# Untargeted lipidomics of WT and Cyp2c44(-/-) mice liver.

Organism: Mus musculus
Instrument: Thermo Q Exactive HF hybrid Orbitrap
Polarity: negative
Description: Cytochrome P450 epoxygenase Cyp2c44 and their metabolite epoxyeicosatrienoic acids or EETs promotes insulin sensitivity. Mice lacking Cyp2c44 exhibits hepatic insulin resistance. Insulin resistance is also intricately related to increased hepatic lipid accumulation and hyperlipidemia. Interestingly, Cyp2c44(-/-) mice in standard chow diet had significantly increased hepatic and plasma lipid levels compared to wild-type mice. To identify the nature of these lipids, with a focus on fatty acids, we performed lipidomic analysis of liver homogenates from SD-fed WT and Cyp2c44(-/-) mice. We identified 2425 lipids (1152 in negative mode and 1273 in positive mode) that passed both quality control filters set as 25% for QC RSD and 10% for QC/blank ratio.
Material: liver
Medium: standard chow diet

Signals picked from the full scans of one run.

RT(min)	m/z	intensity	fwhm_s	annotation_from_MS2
6.38	666.3992	2.4e6	5
6.40	297.2444	3.1e6	4	C18H33O3-
6.40	652.3836	2.2e6	6
6.41	329.2493	1.8e7	7	C22H33O2-
6.41	412.2897	4.7e6	5
6.41	451.3798	4.7e6	11
6.41	429.1747	1.8e6	5
6.43	480.3099	3.2e8	6
6.43	961.6272	2.1e7	4	C46H95N2O14P2-
6.43	1442.9448	2.3e6	4
6.45	772.4775	1.6e6	5
6.47	439.3072	1.5e7	5
6.47	469.3176	3.5e6	5
6.47	669.5310	1.6e6	4
6.48	313.2393	1.7e8	4	C18H33O4-
6.48	437.2913	1.4e7	4
6.48	255.2330	9.5e6	4
6.48	506.3252	9.3e6	4
6.48	395.3534	8.5e6	5	C25H47O3-
6.48	401.2913	7.9e6	4
6.48	369.2653	7.2e6	11	C21H37O5-
6.48	578.3464	2.8e6	6
6.48	495.4061	2.4e6	8	C30H55O5-
6.48	593.4788	2.0e6	5	C36H65O6-
6.48	485.3120	1.6e6	6
6.48	455.4118	1.5e6	8
6.50	279.2333	2.7e8	4
6.50	559.4730	4.5e7	4
6.50	325.2391	2.0e7	4	C19H33O4-
6.50	881.4983	6.5e6	4	C50H74O11P-
6.50	379.1589	4.7e6	7
6.50	411.3486	3.5e6	6	C25H47O4-
6.50	609.5106	3.2e6	4	C37H69O6-
6.50	487.3278	2.9e6	5	C26H47O8-
6.50	692.4152	2.5e6	4
6.50	459.2972	2.3e6	7	C24H43O8-
6.50	523.4370	2.1e6	6
6.50	567.4631	1.7e6	10
6.50	501.3076	1.7e6	5
6.50	375.2757	1.7e6	4
6.50	245.1032	1.7e6	10	C11H17O6-
6.50	808.4781	1.6e6	10
6.50	833.4990	1.6e6	5
6.50	658.3921	1.5e6	5
6.50	231.9319	1.5e6	7
6.50	413.2922	1.4e6	12
6.52	445.2813	6.6e6	5
6.52	810.4936	3.1e6	7
6.52	826.4891	2.2e6	7
6.52	949.5303	2.0e6	7
6.52	400.2534	1.8e6	3
6.52	628.3621	1.4e6	5
6.54	399.2760	2.4e6	4	C22H39O6-
6.54	443.3021	2.3e6	5
6.54	417.2865	1.8e6	6
6.54	397.3697	1.7e6	5
6.55	339.2547	5.4e6	8	C20H35O4-
6.55	425.3646	4.9e6	6
6.55	273.0983	1.5e6	29	C12H17O7-
6.57	409.2968	4.0e7	4	C24H41O5-
6.57	354.3023	3.9e6	4
6.63	461.3282	6.6e6	6	C28H45O5-
6.63	402.3022	3.3e6	6	C25H40NO3-
6.65	329.2496	5.0e6	5
6.67	355.2652	4.0e6	6
6.67	381.2656	2.6e6	5	C22H37O5-
6.67	380.3179	2.3e6	5	C23H42NO3-
6.69	299.2600	4.9e6	6
6.69	554.3829	2.8e6	4	C27H57NO8P-
6.71	582.3779	1.4e7	5	LPC 19:0, C27H56NO7P [M+HCOO]-
6.71	383.2813	2.3e6	5
6.71	848.5315	1.5e6	6
6.72	305.2495	6.1e6	4	C20H34O2 [M-H]-
6.72	459.2890	6.0e6	4
6.72	428.3176	5.3e6	4
6.72	464.3150	5.1e6	6	C23H47NO6P-
6.72	509.4216	4.5e6	11	C31H57O5-
6.72	469.3175	4.2e6	4
6.72	881.4987	2.3e6	4
6.72	486.3075	2.1e6	4
6.72	708.4883	1.9e6	4
6.72	483.3335	1.5e6	6
6.76	874.5472	2.2e6	8
6.82	494.3260	1.0e7	5	LPE 19:0, C24H50NO7P [M-H]-
6.82	368.3177	4.6e6	5	C22H42NO3-
6.82	466.3308	4.0e6	5
6.84	459.2889	3.9e6	5
6.86	786.4942	5.9e6	5	C41H73NO11P-
6.88	299.2601	3.0e6	5	C18H35O3-
6.90	394.3334	2.9e6	5	C24H44NO3-
6.92	331.2652	4.0e6	5
6.92	305.2495	1.4e6	5
6.96	834.5514	1.1e7	8
6.96	481.4269	5.1e6	8	C30H57O4-
7.00	423.3852	8.8e6	9
7.00	469.3176	8.2e6	4	C26H45O7-
7.00	832.5364	5.6e6	6
7.00	453.3231	3.3e6	4
7.00	882.5521	3.2e6	12
7.00	405.3018	2.5e6	5	C25H41O4-
7.00	353.2706	1.7e6	10
7.01	339.2547	6.2e6	7	C20H35O4-
7.01	495.4428	6.1e6	6	C31H59O4-
7.01	355.1591	4.0e6	4
7.01	341.3067	2.7e6	7
7.01	403.2708	2.2e6	7
7.01	511.4380	1.8e6	8	C31H59O5-
7.01	414.3057	1.5e6	3
7.03	255.2332	3.9e7	4
7.03	357.2806	1.6e7	5
7.03	511.4733	7.8e6	4	C32H63O4-
7.03	301.2392	5.2e6	5	C17H33O4-
7.03	537.4531	3.2e6	7
7.03	820.5146	2.5e6	12
7.05	453.3956	1.9e7	5	C28H53O4-
7.05	596.3935	1.9e7	5	LPC 20:0, C28H58NO7P [M+HCOO]-
7.05	493.4268	5.7e6	6	C31H57O4-
7.05	830.5207	1.8e6	13
7.06	537.4891	3.3e6	4
7.06	746.4984	2.3e6	7	C39H73NO10P-
7.06	462.3268	1.8e6	4
7.06	488.3422	1.7e6	4
7.06	665.4272	1.5e6	8
7.06	838.5245	1.5e6	9
7.08	281.2490	1.2e8	4
7.08	563.5044	2.6e7	4	C36H67O4-
7.08	327.2548	1.3e7	5	C19H35O4-
7.08	367.2860	2.1e6	9
7.08	836.5101	1.7e6	9
7.08	355.3225	1.7e6	5	C22H43O3-
7.09	794.4988	7.6e6	6
7.09	898.5477	1.8e6	6
7.09	813.4721	1.7e6	5	PG 40:10, C46H71O10P [M-H]-
7.09	772.5137	1.5e6	6
7.11	825.4727	2.2e6	3	PG 41:11, C47H71O10P [M-H]-
7.11	627.4054	2.1e6	3
7.11	381.1745	2.0e6	6
7.11	299.2598	1.6e6	4	C18H35O3-
7.13	465.3046	5.4e8	4
7.13	437.4006	1.6e6	6
7.15	858.5523	3.1e6	14
7.17	508.3412	7.8e6	5	LPE 20:0, C25H52NO7P [M-H]-
7.17	814.5247	1.7e6	20	C43H77NO11P-
7.17	619.4216	1.7e6	6
7.19	341.2704	4.1e6	5	C20H37O4-
7.21	762.5353	1.5e7	5
7.21	933.5352	3.3e6	7
7.21	393.2786	3.3e6	6
7.21	467.4109	2.6e6	8
7.21	437.3278	1.5e6	5	C26H45O5-
7.23	736.5201	9.9e7	5
7.23	802.5277	1.5e6	5
7.24	839.4880	2.9e7	5	PG 42:11, C48H73O10P [M-H]-
7.24	812.5092	1.7e6	31
7.24	789.4722	1.6e6	6	PG 38:8, C44H71O10P [M-H]-
7.28	551.4690	4.0e6	9	C34H63O5-
7.28	467.3207	2.0e6	5
7.30	815.4888	1.0e7	6
7.30	917.5407	3.7e6	10	C47H83O15P [M-H]-
7.30	479.3206	1.5e6	5	C28H47O4S-
7.32	864.5419	3.2e6	5
7.32	923.5069	3.1e6	5
7.32	882.5521	2.6e6	8
7.32	922.6040	1.5e6	6
7.34	834.5518	6.0e6	8	C43H81NO12P-
7.40	865.5034	1.4e8	6
7.40	589.3893	1.8e6	4	C30H57N2O7S-
7.42	816.5406	6.4e6	6	C43H79NO11P-
7.42	776.4883	3.6e6	6
7.42	508.3563	1.6e6	6
7.44	860.5673	7.6e6	6
7.44	842.5559	6.5e6	13
7.44	862.5817	3.9e6	7
7.44	840.5408	2.6e6	5
7.44	750.5353	1.6e6	5
7.46	802.5010	1.5e6	4
7.46	852.4838	1.5e6	3	PS 42:11, C48H72NO10P [M-H]-
7.47	818.5563	1.3e7	6
7.49	866.5557	7.6e6	8
7.49	523.4736	3.3e6	6
7.49	917.5404	2.6e6	8	C47H83O15P [M-H]-
7.49	844.5703	2.6e6	11
7.49	494.3620	2.2e6	6	C25H53NO6P-
7.51	841.5037	2.4e7	4	PG 42:10, C48H75O10P [M-H]-
7.51	791.4881	5.4e6	6	PG 38:7, C44H73O10P [M-H]-
7.51	892.5718	1.6e6	7	C49H83NO11P-
7.53	867.5186	1.4e7	4	PG 44:11, C50H77O10P [M-H]-
7.53	465.4315	9.7e6	4
7.53	858.5514	3.6e6	6
7.53	882.5509	3.0e6	8
7.53	754.5036	2.4e6	13	C41H73NO9P-
7.53	537.4897	1.8e6	5
7.55	816.5411	6.6e6	6
7.55	899.5300	3.2e6	4
7.55	535.4737	2.4e6	7	C34H63O4-
7.57	495.4425	5.3e6	6	C31H59O4-
7.57	803.1983	1.6e6	4
7.57	588.4305	1.6e6	9
7.57	730.5037	1.4e6	6
7.58	817.5038	6.3e7	8	PG 40:8, C46H75O10P [M-H]-
7.58	828.4825	2.4e6	5	PS 40:9, C46H72NO10P [M-H]-
7.58	886.5821	1.5e6	14
7.60	804.5199	4.9e6	8
7.60	826.5241	2.1e6	8
7.60	802.5273	1.7e6	5
7.62	624.4248	3.9e6	5
7.62	874.5822	1.8e6	6
7.66	764.5514	5.5e7	4
7.66	867.5188	4.4e7	4	PG 44:11, C50H77O10P [M-H]-
7.66	590.4460	3.1e7	4
7.66	901.5454	1.1e7	6
7.66	917.5402	6.8e6	5
7.66	479.3568	4.6e6	5
7.66	634.4723	3.9e6	4
7.66	651.4476	3.3e6	6
7.66	479.4472	3.3e6	4
7.66	850.5245	2.2e6	5	C46H77NO11P-
7.66	767.4862	2.0e6	5
7.66	667.4424	1.6e6	11
7.66	865.5029	1.5e6	5
7.68	843.5191	4.2e7	4	PG 42:9, C48H77O10P [M-H]-
7.68	283.2646	1.8e7	4	C18H35O2-
7.68	866.5564	1.6e7	5
7.68	309.2807	8.0e6	3
7.68	798.5299	3.0e6	8
7.68	329.2704	2.9e6	4
7.68	593.5152	2.8e6	6	C37H69O5-
7.68	383.1902	2.7e6	5
7.68	383.3537	2.7e6	5
7.68	665.4274	2.5e6	5	C37H61O10-
7.68	616.4617	2.5e6	5	C34H66NO6S-
7.68	693.4949	1.7e6	6
7.68	929.5196	1.4e6	3
7.70	793.5037	7.7e7	4	PG 38:6, C44H75O10P [M-H]-
7.70	819.5183	3.3e7	4	PG 40:7, C46H77O10P [M-H]-
7.70	842.5565	1.2e7	4
7.70	743.4872	1.1e7	4	PG 34:3, C40H73O10P [M-H]-
7.70	509.4577	4.6e6	4	C32H61O4-
7.70	805.5008	2.9e6	3	PG 39:7, C45H75O10P [M-H]-
7.70	738.4722	2.5e6	4
7.70	896.5449	1.7e6	4
7.71	602.4461	2.8e7	5
7.71	814.5035	7.6e6	4
7.71	572.4354	5.5e6	5
7.71	892.5720	3.6e6	5	C49H83NO11P-
7.71	894.5868	3.1e6	7
7.73	854.4988	2.9e7	4
7.73	560.4354	2.0e7	5
7.73	826.5619	3.8e6	5
7.73	861.5138	2.2e6	4
7.73	886.5831	1.8e6	9
7.75	699.4327	1.4e7	5
7.75	683.4378	9.1e6	5
7.75	689.4042	1.4e6	4
7.76	604.4616	3.7e7	9
7.76	769.5037	1.9e7	4
7.76	778.5039	1.4e7	6
7.76	870.5381	2.7e6	4
7.79	804.5196	8.7e6	5
7.79	780.5169	5.4e6	6
7.79	846.5867	3.4e6	11	C45H85NO11P-
7.79	862.5825	2.8e6	8
7.79	754.5039	2.6e6	5	C41H73NO9P-
7.80	901.5456	1.2e7	5
7.80	872.5460	7.5e6	7	PC 40:9, C48H78NO8P [M+HCOO]-
7.80	806.5341	5.3e6	8
7.80	905.5191	4.9e6	4	PI 40:8, C49H79O13P [M-H]-
7.80	808.4935	3.8e6	4	PE 42:11, C47H72NO8P [M-H]-
7.80	818.5562	3.3e6	11
7.80	844.5696	2.7e6	7
7.80	633.4371	2.6e6	8
7.80	565.5202	1.7e6	5	C36H69O4-
7.82	870.5869	2.9e6	11	C46H84NO9P [M+HCOO]-
7.82	882.5517	1.6e6	4
7.84	830.4986	1.9e7	5	PS 40:8, C46H74NO10P [M-H]-
7.84	922.5611	5.1e6	4	PC 44:12, C52H80NO8P [M+HCOO]-
7.84	877.2161	2.0e6	3
7.84	850.5235	1.6e6	4	C46H77NO11P-
7.86	866.5559	6.6e6	7	C47H81NO11P-
7.86	681.4222	3.7e6	9
7.86	864.5406	3.2e6	4
7.86	840.5413	2.1e6	4
7.87	819.5194	4.3e7	6
7.87	842.5560	6.5e6	6	C44H80NO9P [M+HCOO]-
7.89	784.4934	1.3e7	6	PE 40:9, C45H72NO8P [M-H]-
7.89	618.4771	1.3e7	6
7.89	794.5015	1.8e6	7
7.89	845.5338	1.7e6	5
7.91	574.4510	3.3e7	7
7.91	881.5192	7.9e6	7	PI 38:6, C47H79O13P [M-H]-
7.91	782.5349	3.4e6	10
7.91	565.5203	3.0e6	4
7.91	616.4616	2.0e6	12
7.91	917.5395	1.4e6	4
7.93	798.5302	8.5e6	8
7.93	834.5087	6.5e6	5	PE 44:12, C49H74NO8P [M-H]-
7.93	855.5034	6.5e6	5
7.93	778.5039	6.3e6	7
7.93	806.4984	6.3e6	5	PS 38:6, C44H74NO10P [M-H]-
7.95	898.5612	2.1e7	4	PC 42:10, C50H80NO8P [M+HCOO]-
7.95	734.4773	3.9e6	5	PE 36:6, C41H70NO8P [M-H]-
7.95	776.4885	2.8e6	4
7.95	577.5199	1.5e6	5
7.97	822.5319	1.2e7	5
7.97	795.5194	7.9e6	4	PG 38:5, C44H77O10P [M-H]-
7.97	507.4784	6.5e6	4
7.98	848.5455	6.7e7	4	PC 38:7, C46H78NO8P [M+HCOO]-
7.98	824.5457	4.6e7	4	PC 36:5, C44H78NO8P [M+HCOO]-
7.98	901.5444	5.4e6	4
7.98	857.5172	3.3e6	5	PI 36:4, C45H79O13P [M-H]-
7.98	537.4892	2.5e6	5	C34H65O4-
7.98	780.4828	2.3e6	4	PS 36:5, C42H72NO10P [M-H]-
7.98	743.4887	1.5e6	4	PG 34:3, C40H73O10P [M-H]-
8.04	874.5614	9.7e7	5
8.04	816.5196	2.6e7	5
8.04	810.5090	1.7e7	5	PE 42:10, C47H74NO8P [M-H]-
8.04	769.5034	1.4e7	5	PG 36:4, C42H75O10P [M-H]-
8.04	771.5179	1.1e7	5
8.04	842.5341	6.6e6	3
8.04	611.4680	1.7e6	5
8.04	575.4316	1.6e6	5	C35H59O6-
8.06	870.5877	2.2e6	6	C46H84NO9P [M+HCOO]-
8.06	652.4560	1.8e6	4	LPC 24:0, C32H66NO7P [M+HCOO]-
8.08	881.5189	2.4e7	5	PI 38:6, C47H79O13P [M-H]-
8.08	736.4932	9.0e6	5	PE 36:5, C41H72NO8P [M-H]-
8.08	907.5348	2.6e6	6	PI 40:7, C49H81O13P [M-H]-
8.08	734.4774	1.9e6	5
8.08	951.2343	1.7e6	5
8.08	521.4941	1.5e6	5
8.09	760.4933	8.0e7	5	PE 38:7, C43H72NO8P [M-H]-
8.09	790.5039	1.3e7	5
8.09	900.5768	1.7e6	7	PC 42:9, C50H82NO8P [M+HCOO]-
8.09	1540.0401	1.5e6	6
8.12	806.4987	8.5e7	4	PS 38:6, C44H74NO10P [M-H]-
8.12	588.4666	9.4e6	4	C33H66NO5S-
8.12	832.5139	8.7e6	6
8.12	804.5199	2.3e6	6
8.13	836.5455	1.2e7	6	PC 37:6, C45H78NO8P [M+HCOO]-
8.13	782.5359	1.9e6	6	C43H77NO9P-
8.13	719.5353	1.8e6	3	SM 32:1;O2, C37H75N2O6P [M+HCOO]-
8.15	850.5609	7.5e7	4	PC 38:6, C46H80NO8P [M+HCOO]-
8.15	786.5093	5.3e7	6	PE 40:8, C45H74NO8P [M-H]-
8.15	774.5305	1.1e7	6	PC 32:2, C40H76NO8P [M+HCOO]-
8.15	820.5131	5.9e6	4	C45H75NO10P-
8.15	862.5605	4.1e6	4	PC 39:7, C47H80NO8P [M+HCOO]-
8.15	818.5328	3.6e6	4
8.15	632.4929	1.5e6	6	C35H70NO6S-
8.15	846.5297	1.5e6	9	C45H78NNaO10P-
8.17	745.5510	5.0e6	6	SM 34:2;O2, C39H77N2O6P [M+HCOO]-
8.19	800.5459	5.9e7	6	PC 34:3, C42H78NO8P [M+HCOO]-
8.19	824.5461	5.7e7	5	PC 36:5, C44H78NO8P [M+HCOO]-
8.19	1580.0908	1.5e6	6
8.21	857.5191	1.0e8	5
8.21	883.5343	4.3e7	6	PI 38:5, C47H81O13P [M-H]-
8.21	736.4931	1.5e7	6	PE 36:5, C41H72NO8P [M-H]-
8.21	768.5189	3.3e6	6
8.21	766.5031	1.8e6	5
8.23	826.5610	8.5e7	5
8.25	838.5613	3.9e6	5
8.25	808.5140	2.7e6	5	PS 38:5, C44H76NO10P [M-H]-
8.25	748.4925	2.4e6	3	PE 37:6, C42H72NO8P [M-H]-
8.25	607.5674	1.5e6	5
8.27	782.4988	5.2e6	5	PS 36:4, C42H74NO10P [M-H]-
8.28	850.5615	1.3e8	7	PC 38:6, C46H80NO8P [M+HCOO]-
8.28	876.5759	1.9e7	8	PC 40:7, C48H82NO8P [M+HCOO]-
8.32	833.5205	2.7e6	7	PI 34:2, C43H79O13P [M-H]-
8.32	745.5038	2.3e6	6	PG 34:2, C40H75O10P [M-H]-
8.34	736.4933	6.0e6	5
8.34	788.5481	4.9e6	5	C41H78NO8P [M+HCOO]-
8.34	878.5843	3.4e6	9	PC 40:6, C48H84NO8P [M+HCOO]-
8.34	712.4929	2.8e6	6	PE 34:3, C39H72NO8P [M-H]-
8.34	733.5511	1.4e6	5	SM 33:1;O2, C38H77N2O6P [M+HCOO]-
8.36	738.5085	1.8e7	4	PE 36:4, C41H74NO8P [M-H]-
8.36	790.5402	5.5e6	5
8.36	844.5512	5.2e6	4
8.36	814.5622	4.9e6	4	PC 35:3, C43H80NO8P [M+HCOO]-
8.36	808.5150	4.3e6	5	PS 38:5, C44H76NO10P [M-H]-
8.38	852.5717	3.6e7	12	PC 38:5, C46H82NO8P [M+HCOO]-
8.40	826.5617	1.4e8	6
8.44	776.5459	1.1e7	5
8.44	864.5759	4.4e6	8	PC 39:6, C47H82NO8P [M+HCOO]-
8.44	1544.0710	3.5e6	4
8.44	871.5341	2.2e6	5	PI 37:4, C46H81O13P [M-H]-
8.46	788.5247	1.7e7	10	PE 40:7, C45H76NO8P [M-H]-
8.46	909.5504	3.6e6	5	PI 40:6, C49H83O13P [M-H]-
8.46	820.5502	1.7e6	5
8.48	802.5612	9.5e7	7	PC 34:2, C42H80NO8P [M+HCOO]-
8.48	1560.1229	4.5e6	5
8.48	1520.0711	4.2e6	7
8.48	747.5667	3.2e6	7
8.50	834.5295	1.2e7	6	PS 40:6, C46H78NO10P [M-H]-
8.54	885.5505	1.1e8	6
8.54	762.5090	5.8e7	10
8.55	829.5802	7.1e6	6
8.55	852.5767	2.0e6	6	PC 38:5, C46H82NO8P [M+HCOO]-
8.57	738.5090	4.4e7	5
8.57	840.5762	3.4e6	4
8.59	773.5340	1.7e7	5	PG 36:2, C42H79O10P [M-H]-
8.59	836.5412	2.8e6	10
8.59	797.6052	1.7e6	4
